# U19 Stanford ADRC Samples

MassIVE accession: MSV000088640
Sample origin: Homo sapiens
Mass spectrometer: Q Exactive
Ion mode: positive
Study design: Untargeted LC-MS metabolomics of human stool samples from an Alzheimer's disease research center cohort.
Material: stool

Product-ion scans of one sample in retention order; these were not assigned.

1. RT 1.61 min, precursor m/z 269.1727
#mz | Abund
53.011 | 3
63.978 | 3
70.066 | 5
89.009 | 3
94.916 | 3
95.049 | 5
97.065 | 5
103.039 | 4
105.070 | 5
109.065 | 4
112.087 | 4
121.102 | 4
149.060 | 5
167.071 | 4
190.890 | 3
233.165 | 4
251.140 | 9
269.173 | 100

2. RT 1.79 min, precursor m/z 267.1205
#mz | Abund
70.065 | 6
91.892 | 5
101.060 | 5
109.065 | 9
116.071 | 7
120.081 | 7
122.072 | 9
123.081 | 6
148.112 | 12
165.091 | 5
166.927 | 6
176.026 | 5
176.108 | 7
221.128 | 9
240.123 | 8
257.984 | 6
267.121 | 100

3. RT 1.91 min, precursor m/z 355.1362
#mz | Abund
50.959 | 4
60.917 | 5
64.935 | 4
70.065 | 12
72.081 | 7
84.081 | 6
86.097 | 6
87.044 | 7
89.060 | 6
91.892 | 11
113.025 | 6
116.071 | 8
123.984 | 6
216.959 | 7
260.874 | 6
355.136 | 100

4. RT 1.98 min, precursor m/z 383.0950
#mz | Abund
70.066 | 11
84.045 | 6
84.081 | 10
91.891 | 8
110.072 | 9
116.071 | 9
116.133 | 7
148.112 | 12
167.107 | 9
171.102 | 11
172.106 | 6
173.092 | 6
187.134 | 7
203.129 | 7
303.687 | 6
305.692 | 5
374.139 | 7
383.095 | 100

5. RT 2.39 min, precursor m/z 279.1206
#mz | Abund
97.065 | 1
99.044 | 2
107.086 | 1
114.092 | 1
119.086 | 1
149.023 | 1
149.096 | 1
156.012 | 1
167.107 | 1
204.044 | 1
204.076 | 2
207.102 | 1
207.138 | 1
225.149 | 1
243.123 | 1
243.159 | 2
262.144 | 1
279.121 | 100

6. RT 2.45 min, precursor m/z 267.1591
#mz | Abund
81.070 | 10
95.049 | 15
97.065 | 9
99.044 | 17
101.060 | 10
109.065 | 25
123.081 | 12
125.060 | 11
145.102 | 12
149.096 | 13
167.107 | 19
173.096 | 22
191.107 | 12
209.118 | 16
231.139 | 12
249.112 | 11
249.149 | 16
267.157 | 100

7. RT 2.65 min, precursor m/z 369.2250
#mz | Abund
70.066 | 7
84.081 | 4
86.097 | 4
95.049 | 3
99.044 | 3
116.071 | 5
121.065 | 3
123.081 | 3
124.076 | 5
125.097 | 3
127.087 | 4
138.092 | 3
153.091 | 4
307.165 | 3
351.178 | 5
351.214 | 4
352.249 | 4
369.225 | 100

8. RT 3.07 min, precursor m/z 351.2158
#mz | Abund
81.070 | 14
85.065 | 12
93.070 | 15
95.086 | 17
97.065 | 11
99.044 | 25
107.086 | 15
109.065 | 13
121.101 | 12
123.081 | 20
125.097 | 19
133.102 | 12
155.107 | 11
195.102 | 12
196.098 | 13
333.206 | 14
335.159 | 26
351.214 | 100

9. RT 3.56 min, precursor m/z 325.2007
#mz | Abund
83.049 | 28
85.065 | 23
93.070 | 24
95.086 | 35
99.044 | 37
107.086 | 30
109.065 | 24
109.101 | 25
121.101 | 27
123.081 | 35
125.096 | 43
127.076 | 36
127.112 | 24
133.065 | 24
183.102 | 30
291.196 | 30
306.207 | 28
325.199 | 100

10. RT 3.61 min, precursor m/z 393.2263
#mz | Abund
59.050 | 27
70.066 | 17
85.065 | 17
93.070 | 21
95.086 | 27
99.044 | 18
107.086 | 24
109.065 | 17
109.102 | 17
119.086 | 16
123.081 | 24
125.097 | 22
135.081 | 26
149.024 | 40
150.027 | 27
255.160 | 18
331.226 | 20
393.226 | 100

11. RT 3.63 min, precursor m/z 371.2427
#mz | Abund
81.070 | 28
91.892 | 18
95.049 | 22
95.086 | 30
97.065 | 21
99.044 | 31
107.086 | 20
109.065 | 20
109.101 | 19
119.086 | 19
121.101 | 21
123.081 | 35
125.096 | 28
133.102 | 21
137.096 | 23
163.112 | 19
183.102 | 19
371.241 | 100

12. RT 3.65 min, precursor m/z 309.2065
#mz | Abund
81.070 | 44
83.049 | 100
93.070 | 42
95.086 | 33
99.044 | 47
99.081 | 35
107.086 | 54
109.101 | 34
121.101 | 46
123.081 | 53
125.097 | 59
127.076 | 39
135.081 | 35
149.096 | 50
163.112 | 36
273.185 | 33
291.196 | 68
309.205 | 60

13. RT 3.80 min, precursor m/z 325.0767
#mz | Abund
107.049 | 19
145.065 | 37
146.068 | 8
160.973 | 92
161.977 | 13
162.970 | 28
198.989 | 4
240.052 | 8
275.020 | 19
276.024 | 7
277.017 | 7
293.031 | 100
294.034 | 37
295.028 | 33

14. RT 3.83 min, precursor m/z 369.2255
#mz | Abund
81.070 | 7
93.070 | 6
95.086 | 9
99.044 | 10
101.060 | 5
107.086 | 7
121.101 | 5
123.080 | 6
125.060 | 5
125.096 | 6
145.102 | 5
153.091 | 5
209.117 | 9
324.253 | 5
334.238 | 10
335.186 | 5
352.249 | 10
369.225 | 100

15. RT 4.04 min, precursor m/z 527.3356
#mz | Abund
59.050 | 10
83.049 | 13
89.060 | 25
93.070 | 11
95.086 | 13
105.070 | 12
107.086 | 12
109.065 | 9
109.101 | 10
125.060 | 11
125.096 | 17
133.086 | 20
133.102 | 15
153.091 | 12
165.091 | 10
183.102 | 10
415.254 | 9
527.336 | 100

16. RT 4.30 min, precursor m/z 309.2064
#mz | Abund
81.070 | 30
93.070 | 19
95.086 | 15
107.049 | 14
107.086 | 16
109.101 | 21
121.101 | 14
123.081 | 14
125.096 | 39
137.096 | 14
160.973 | 17
162.970 | 23
273.185 | 18
274.217 | 27
278.039 | 16
291.196 | 35
292.228 | 16
309.204 | 100

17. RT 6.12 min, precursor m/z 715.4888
#mz | Abund
343.222 | 86
344.226 | 17
417.238 | 100
418.241 | 26

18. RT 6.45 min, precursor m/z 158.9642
#mz | Abund
72.081 | 4
86.096 | 5
90.977 | 100
112.112 | 4
113.964 | 5
121.966 | 5
135.982 | 6

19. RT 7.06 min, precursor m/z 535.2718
#mz | Abund
57.070 | 5
68.964 | 3
80.926 | 3
91.892 | 6
102.053 | 3
160.888 | 3
385.810 | 3
432.039 | 4
434.248 | 5
435.224 | 3
435.255 | 11
447.218 | 5
448.223 | 4
469.003 | 4
507.276 | 9
535.272 | 100

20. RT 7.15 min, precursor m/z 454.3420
#mz | Abund
70.903 | 5
77.081 | 6
89.060 | 6
98.959 | 5
107.005 | 5
172.050 | 12
305.282 | 12
316.032 | 5
434.815 | 7
454.342 | 100
